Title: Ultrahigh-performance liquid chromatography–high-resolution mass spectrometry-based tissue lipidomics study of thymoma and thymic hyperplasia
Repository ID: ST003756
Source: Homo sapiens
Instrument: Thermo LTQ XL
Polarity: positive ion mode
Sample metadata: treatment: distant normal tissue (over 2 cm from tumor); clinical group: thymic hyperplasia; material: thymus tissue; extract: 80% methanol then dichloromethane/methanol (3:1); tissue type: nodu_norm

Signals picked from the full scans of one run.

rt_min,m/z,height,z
15.25,965.797,2.2e3,-
15.26,130.158,2.0e4,-
15.26,906.773,1.9e4,1
15.26,198.656,4.9e3,-
15.26,670.595,3.5e3,-
15.26,1070.326,3.4e3,1
15.26,370.294,2.3e3,-
15.28,596.595,2.9e4,1
15.28,624.627,2.2e4,-
15.28,251.143,1.2e4,-
15.28,318.942,5.7e3,-
15.28,878.740,5.6e3,-
15.28,797.701,4.1e3,-
15.28,848.730,3.9e3,-
15.28,909.712,3.6e3,-
15.28,892.780,3.2e3,-
15.28,618.242,2.4e3,-
15.28,741.641,2.3e3,-
15.28,1003.836,2.3e3,-
15.30,761.645,7.9e3,-
15.30,111.055,3.6e3,-
15.30,852.725,3.1e3,-
15.30,828.643,2.8e3,-
15.30,964.796,2.7e3,-
15.30,833.237,2.2e3,-
15.32,696.611,3.7e3,1
15.32,103.645,2.5e3,-
15.32,751.664,2.4e3,-
15.32,120.065,2.2e3,-
15.32,326.268,2.2e3,-
15.33,930.774,3.9e4,1
15.33,904.757,3.4e4,1
15.33,887.731,4.4e3,-
15.33,824.661,3.1e3,-
15.33,664.657,3.0e3,-
15.33,832.700,2.5e3,-
15.33,470.418,2.3e3,-
15.33,492.402,2.3e3,-
15.33,849.734,2.2e3,-
15.35,829.713,4.1e4,1
15.35,715.584,1.1e4,1
15.35,668.652,5.9e3,1
15.35,722.626,3.3e3,-
15.35,935.728,2.7e3,-
15.35,823.657,2.5e3,-
15.35,628.585,2.2e3,-
15.35,965.985,2.1e3,-
15.37,636.627,6.4e4,1
15.37,681.684,1.2e4,1
15.37,879.742,5.5e3,-
15.37,804.680,4.1e3,1
15.37,874.649,3.9e3,-
15.37,607.562,3.8e3,-
15.37,937.829,3.6e3,-
15.37,853.727,3.3e3,-
15.37,180.101,2.6e3,-
15.37,880.711,2.6e3,-
15.37,618.229,2.2e3,-
15.39,985.822,2.5e3,-
15.39,776.675,2.5e3,-
15.41,888.763,5.8e4,1
15.41,732.829,5.4e3,1
15.41,662.642,4.5e3,1
15.41,919.732,4.5e3,1
15.41,945.819,4.2e3,-
15.41,813.681,3.4e3,-
15.41,776.269,2.9e3,-
15.41,835.719,2.8e3,-
15.41,402.392,2.3e3,-
15.42,647.556,1.1e4,1
15.42,668.616,8.7e3,1
15.42,196.767,7.6e3,-
15.42,982.803,3.3e3,-
15.42,986.834,2.9e3,-
15.42,161.070,2.8e3,-
15.42,874.748,2.6e3,-
15.42,894.720,2.2e3,-
15.44,684.611,3.5e4,-
15.44,912.762,1.9e4,-
15.44,104.758,4.1e3,-
15.44,695.536,4.1e3,-
15.44,694.632,3.5e3,-
15.44,854.714,2.4e3,-
15.44,992.828,2.2e3,-
15.46,712.643,4.0e4,-
15.46,941.796,2.3e4,-
15.46,696.647,4.3e3,-
15.46,964.793,3.4e3,-
15.46,856.711,3.3e3,-
15.46,314.268,3.2e3,-
15.46,146.173,2.9e3,-
15.46,114.054,2.6e3,-
15.46,628.596,2.2e3,-
15.48,602.584,6.2e3,1
15.48,984.820,4.6e3,-
15.48,893.719,4.2e3,-
15.48,983.807,2.2e3,-
15.48,316.963,2.1e3,-
15.49,874.321,1.8e4,1
15.49,685.614,1.4e4,1
15.49,608.631,1.0e4,1
15.49,714.649,3.6e3,-
15.49,729.600,3.4e3,-
15.49,619.524,3.2e3,-
15.49,130.122,3.1e3,-
15.49,626.569,2.9e3,-
15.49,131.117,2.7e3,-
15.49,648.459,2.7e3,-
15.49,826.710,2.3e3,-
15.49,946.802,2.2e3,-
15.51,679.706,3.7e4,1
15.51,862.746,1.3e4,1
15.51,282.279,1.0e4,-
15.51,102.126,8.5e3,-
15.51,968.824,5.6e3,-
15.51,774.657,5.3e3,1
15.51,808.700,4.6e3,-
15.51,838.747,4.2e3,-
15.51,707.736,2.9e3,-
15.51,872.707,2.8e3,1
15.53,764.674,5.3e4,1
15.53,736.643,3.3e4,1
15.53,810.716,3.7e3,-
15.53,198.663,2.8e3,-
15.55,738.658,2.3e4,1
15.55,710.627,1.7e4,1
15.55,886.746,1.4e4,1
15.55,846.691,5.0e3,1
15.55,967.812,3.7e3,-
15.55,902.778,3.1e3,-
15.55,227.164,3.0e3,-
15.55,952.813,2.6e3,-
15.55,523.598,2.3e3,-
15.55,687.555,2.3e3,-
15.56,833.840,1.4e4,1
15.56,1177.809,7.9e3,1
15.56,807.825,7.4e3,-
15.56,836.730,6.5e3,1
15.56,464.371,4.9e3,-
15.56,842.704,3.0e3,-
15.56,638.642,2.4e3,-
15.56,951.802,2.4e3,-
15.58,980.276,5.6e4,1
15.58,196.770,7.2e3,-
15.60,817.708,1.8e4,-
15.60,1008.305,8.5e3,1
15.60,969.828,4.0e3,-
15.60,172.152,3.1e3,-
15.60,406.916,2.1e3,-
15.62,695.701,6.7e4,1
15.62,744.651,2.6e4,1
15.62,843.727,2.4e4,1
15.62,788.673,2.3e4,1
15.62,699.593,2.2e4,1
15.62,762.658,1.6e4,1
15.62,632.631,8.1e3,1
15.62,880.757,6.5e3,1
15.62,966.808,5.9e3,-
15.62,198.660,5.2e3,-
15.62,672.624,4.9e3,1
15.62,676.657,3.9e3,1
15.62,978.830,3.5e3,1
15.62,618.197,2.6e3,-
15.62,340.924,2.6e3,-
15.62,180.101,2.5e3,-
15.62,720.684,2.4e3,-
15.62,965.932,2.4e3,-
15.62,162.149,2.4e3,-
15.63,790.689,1.8e4,1
15.63,698.626,5.9e3,1
15.63,851.750,3.3e3,-
15.63,723.730,2.7e3,-
15.63,260.222,2.4e3,-
15.65,960.820,3.8e4,1
15.65,906.773,2.7e4,1
15.65,794.626,3.5e3,-
15.65,937.741,3.1e3,-
15.65,622.648,2.9e3,-
15.65,911.727,2.3e3,-
15.65,692.653,2.2e3,-
15.65,626.633,2.2e3,-
15.65,994.840,2.1e3,-
15.67,830.660,7.9e3,1
15.67,824.731,6.9e3,1
15.67,198.656,4.3e3,-
15.67,123.091,4.0e3,-
15.67,117.102,3.1e3,-
15.67,492.402,2.3e3,-
15.69,378.999,9.5e3,-
15.69,114.065,7.2e3,-
15.69,119.089,4.4e3,-
15.70,842.720,2.8e4,-
15.70,814.689,2.1e4,-
15.70,864.762,1.3e4,1
15.70,175.163,6.4e3,-
15.70,963.837,4.2e3,-
15.70,855.737,3.2e3,-
15.70,840.688,2.6e3,-
15.70,972.785,2.6e3,-
15.70,172.096,2.2e3,-
15.72,724.642,9.1e3,1
15.72,850.746,7.5e3,-
15.72,760.859,5.5e3,1
15.72,895.734,4.8e3,1
15.72,167.154,2.7e3,-
15.72,910.804,2.3e3,-
15.72,712.680,2.2e3,-
15.74,970.840,6.0e3,1
15.74,157.133,5.5e3,-
15.74,101.867,4.6e3,-
15.74,191.085,3.7e3,-
15.74,180.080,3.0e3,-
15.74,314.268,2.5e3,-
15.74,869.724,2.4e3,-
15.76,850.295,4.7e3,-
15.76,129.102,2.7e3,-
15.78,117.146,2.9e3,-
15.78,906.809,2.3e3,-
15.79,868.737,5.7e3,-
15.79,878.779,3.8e3,-
15.79,393.289,2.9e3,-
15.79,682.631,2.4e3,-
15.81,325.219,9.7e3,-
15.81,652.659,4.4e3,-
15.81,828.689,4.2e3,-
15.81,388.340,4.1e3,-
15.81,854.706,3.2e3,-
15.83,750.657,1.3e4,1
15.83,128.070,3.4e3,-
15.83,139.049,3.3e3,-
15.83,517.426,2.7e3,-
15.83,926.300,2.3e3,-
15.85,951.335,9.3e3,1
15.85,121.120,5.5e3,-
15.85,882.736,3.6e3,1
15.85,151.096,3.5e3,-
15.85,696.684,2.9e3,-
15.86,920.768,3.6e4,1
15.86,948.339,2.8e4,1
15.86,892.736,2.2e4,1
15.86,214.089,1.6e4,-
15.86,102.258,1.4e4,-
15.86,102.369,1.2e4,-
15.86,138.054,1.0e4,-
15.86,776.673,7.8e3,1
15.86,894.754,7.6e3,-
15.86,102.480,7.3e3,-
15.86,196.771,6.8e3,-
15.86,866.720,5.4e3,1
15.86,842.703,5.2e3,-
15.86,757.631,5.1e3,-
15.86,664.657,4.9e3,1
15.86,840.705,4.6e3,1
15.86,429.317,3.2e3,-
15.86,698.663,3.0e3,-
15.86,457.434,2.7e3,-
15.86,694.667,2.3e3,-
15.86,223.075,2.3e3,-
15.88,136.061,8.5e3,-
15.88,802.689,8.5e3,1
15.88,728.556,5.5e3,1
15.88,236.112,4.1e3,-
15.88,855.708,2.4e3,-
15.88,370.294,2.1e3,-
15.90,740.675,6.0e4,1
15.90,738.659,5.9e4,1
15.90,920.825,4.0e4,1
15.90,1054.293,3.2e4,1
15.90,892.794,3.2e4,1
15.90,1083.325,6.0e3,-
15.90,1082.322,5.1e3,-
15.90,897.757,4.3e3,-
15.90,696.647,3.6e3,-
15.90,151.061,3.5e3,-
15.90,910.807,2.5e3,-
15.92,712.643,4.7e4,1
15.92,946.841,2.8e4,1
15.92,1179.823,5.7e3,1
15.92,743.615,5.0e3,1
15.92,870.736,5.0e3,-
15.92,876.762,3.5e3,-
15.92,167.012,2.6e3,-
15.92,839.750,2.4e3,-
15.92,326.268,2.2e3,-
15.93,137.045,1.2e4,-
15.93,936.819,7.5e3,1
15.93,861.870,5.5e3,1
15.93,158.081,4.0e3,-
15.93,166.086,2.9e3,-
15.93,201.008,2.5e3,-
15.93,301.140,2.3e3,-
15.93,724.678,2.3e3,-
15.93,882.770,2.2e3,-
15.95,631.619,4.8e3,-
15.97,878.756,9.8e3,1
15.97,962.835,7.5e3,-
15.97,158.963,4.2e3,-
15.97,769.628,4.0e3,-
15.97,795.643,3.5e3,-
15.97,871.737,3.4e3,-
15.97,722.661,2.6e3,-
15.99,972.855,4.1e3,1
15.99,975.804,2.5e3,-
15.99,666.674,2.5e3,-
16.01,821.659,9.6e3,1
16.01,837.633,5.2e3,1
16.01,684.200,3.1e3,-
16.01,604.600,3.0e3,-
16.01,114.054,2.9e3,-
16.01,869.721,2.8e3,-
16.01,605.605,2.5e3,-
16.01,965.959,2.5e3,-
16.01,618.215,2.3e3,-
16.02,947.786,9.8e3,1
16.02,196.766,6.8e3,-
16.02,794.612,3.5e3,-
16.04,205.085,1.3e4,-
16.04,918.752,1.2e4,1
16.04,726.658,1.1e4,1
16.04,946.783,9.8e3,-
16.04,431.383,2.2e3,-
16.06,866.778,7.7e3,1
16.06,894.810,7.7e3,-
16.06,678.673,5.0e3,1
16.06,118.122,4.4e3,-
16.06,878.778,4.2e3,-
16.06,158.117,3.9e3,-
16.06,1061.822,3.4e3,1
16.06,904.792,2.9e3,-
16.06,268.075,2.3e3,-
16.06,788.890,2.1e3,-
16.08,221.060,2.6e4,-
16.08,753.677,1.6e4,-
16.08,196.764,7.1e3,-
16.08,847.674,3.4e3,1
16.08,710.663,2.9e3,-
16.08,880.794,2.6e3,-
16.08,146.117,2.2e3,-
16.09,896.747,5.8e3,-
16.09,144.065,4.8e3,-
16.09,885.754,4.7e3,-
16.09,1011.805,3.9e3,-
16.09,1009.825,3.6e3,1
16.09,338.341,3.1e3,-
16.09,906.809,2.9e3,1
16.09,758.632,2.8e3,-
16.09,853.766,2.5e3,-
16.11,908.745,1.2e4,1
16.11,782.709,4.7e3,-
16.13,880.715,1.1e4,1
16.13,1037.822,9.3e3,1
16.13,940.793,3.6e3,-
16.13,873.691,3.3e3,1
16.13,228.990,3.3e3,-
16.13,879.781,2.8e3,-
16.13,618.194,2.6e3,-
16.13,889.665,2.6e3,-
16.13,284.294,2.5e3,-
16.15,102.533,4.2e4,-
16.15,752.674,4.1e4,-
16.15,102.645,2.6e4,-
16.15,944.766,2.3e4,1
16.15,1023.359,2.1e4,1
16.15,1022.357,1.9e4,-
16.15,899.706,1.8e4,1
16.15,972.798,1.4e4,1
16.15,915.680,9.6e3,1
16.15,110.483,8.0e3,-
16.15,884.751,6.1e3,-
16.15,241.484,2.3e3,-
16.16,950.815,5.6e3,-
16.16,110.594,5.5e3,-
16.16,856.719,4.6e3,1
16.18,1128.312,2.0e4,1
16.18,847.715,5.3e3,-
16.18,1156.342,4.1e3,1
16.18,429.303,3.3e3,-
16.18,776.748,2.4e3,-
16.20,829.704,5.3e4,1
16.20,892.774,4.5e4,1
16.20,196.767,8.6e3,-
16.20,1158.341,5.6e3,-
16.20,895.810,4.8e3,-
16.20,910.765,3.9e3,-
16.20,848.730,2.8e3,-
16.20,965.926,2.3e3,-
16.20,172.096,2.3e3,-
16.22,116.143,6.0e4,-
16.22,116.070,2.4e4,-
16.22,802.760,7.2e3,1
16.22,847.818,6.4e3,1
16.22,352.247,4.2e3,-
16.22,1058.831,4.0e3,1
16.22,680.689,3.3e3,1
16.22,698.662,3.1e3,-
16.22,923.842,3.0e3,-
16.22,161.070,2.7e3,-
16.23,858.751,8.6e3,-
16.23,948.855,7.8e3,1
16.23,783.644,3.2e3,-
